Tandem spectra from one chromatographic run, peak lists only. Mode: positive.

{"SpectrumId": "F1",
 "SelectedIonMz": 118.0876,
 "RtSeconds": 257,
 "ms2": [[103.9975, 11], [118.0862, 100]]}

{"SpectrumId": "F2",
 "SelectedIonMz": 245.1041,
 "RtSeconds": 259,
 "ms2": [[165.1124, 15], [206.9463, 13], [228.1324, 9], [238.1482, 15], [245.1020, 100]]}

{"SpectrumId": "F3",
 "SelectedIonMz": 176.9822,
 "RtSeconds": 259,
 "ms2": [[140.9601, 24], [141.9565, 15], [158.9671, 19], [166.0314, 24], [176.9789, 100]]}

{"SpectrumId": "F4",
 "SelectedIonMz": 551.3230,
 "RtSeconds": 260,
 "ms2": [[89.0616, 12], [103.0781, 15], [147.1038, 16], [246.1399, 15], [251.0883, 11], [284.8672, 10], [373.8637, 11], [526.9902, 13], [549.3393, 11], [551.3235, 100]]}

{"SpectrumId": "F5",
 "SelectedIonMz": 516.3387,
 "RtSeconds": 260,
 "ms2": [[103.0759, 100], [133.0865, 40], [134.0891, 30], [146.1012, 27], [147.1069, 27], [177.1129, 33], [498.5038, 53], [502.5019, 27], [507.4975, 98], [514.8083, 30]]}

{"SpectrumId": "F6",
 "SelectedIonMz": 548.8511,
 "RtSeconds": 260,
 "ms2": [[103.0777, 100], [118.0937, 42], [177.0865, 50], [209.1400, 42], [217.1213, 42], [235.1578, 63], [527.4975, 76], [546.9005, 41], [547.2813, 56], [548.8505, 53]]}

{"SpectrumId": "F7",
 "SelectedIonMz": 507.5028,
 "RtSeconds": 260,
 "ms2": [[137.0604, 28], [348.8353, 31], [381.8592, 25], [394.2175, 27], [400.3568, 22], [426.8414, 26], [498.2710, 28], [498.4928, 69], [505.2955, 23], [507.5034, 100]]}

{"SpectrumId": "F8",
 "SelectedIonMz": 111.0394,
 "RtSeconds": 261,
 "ms2": [[85.0233, 18], [97.0276, 100]]}

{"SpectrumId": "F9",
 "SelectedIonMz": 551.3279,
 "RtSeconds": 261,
 "ms2": [[151.9800, 22], [197.0959, 34], [227.1270, 16], [275.1608, 15], [363.7093, 19], [510.9172, 21], [515.3141, 16], [548.3212, 28], [548.8411, 19], [551.3221, 100]]}

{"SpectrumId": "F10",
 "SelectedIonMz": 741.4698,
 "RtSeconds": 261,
 "ms2": [[185.1053, 75], [285.0618, 70], [494.7697, 83], [510.4370, 100], [544.7846, 96], [629.5057, 73], [655.0962, 81], [691.4291, 75], [691.8465, 71], [704.9545, 77]]}

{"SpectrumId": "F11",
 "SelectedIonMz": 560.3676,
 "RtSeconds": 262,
 "ms2": [[103.0742, 100], [133.0847, 56], [147.1027, 57], [177.1097, 25], [217.1204, 20], [354.2925, 29], [395.4811, 24], [490.7513, 22], [552.2175, 22], [558.0987, 28]]}

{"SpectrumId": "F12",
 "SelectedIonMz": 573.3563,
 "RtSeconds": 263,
 "ms2": [[87.0514, 56], [89.0615, 100], [104.0995, 58], [147.1058, 90], [333.9085, 78], [396.1596, 64], [398.8393, 57], [557.3826, 68], [563.0466, 59], [570.7980, 74]]}

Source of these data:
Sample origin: Homo sapiens
Mass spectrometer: maXis
Study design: Skin swabs from healthy women were analysed by LC-MS/MS to study chemical changes on facial skin relevant to a beauty product. Samples come from several skin sites (A and B series, sites 01-03) across panelists and plates, with blanks and a reference personal care product.
This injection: material: facial skin swab; clinical group: healthy; method: C18 reverse phase, ESI positive, maXis; extract: ethanol-water 1:1
Title: Shiseido skin samples
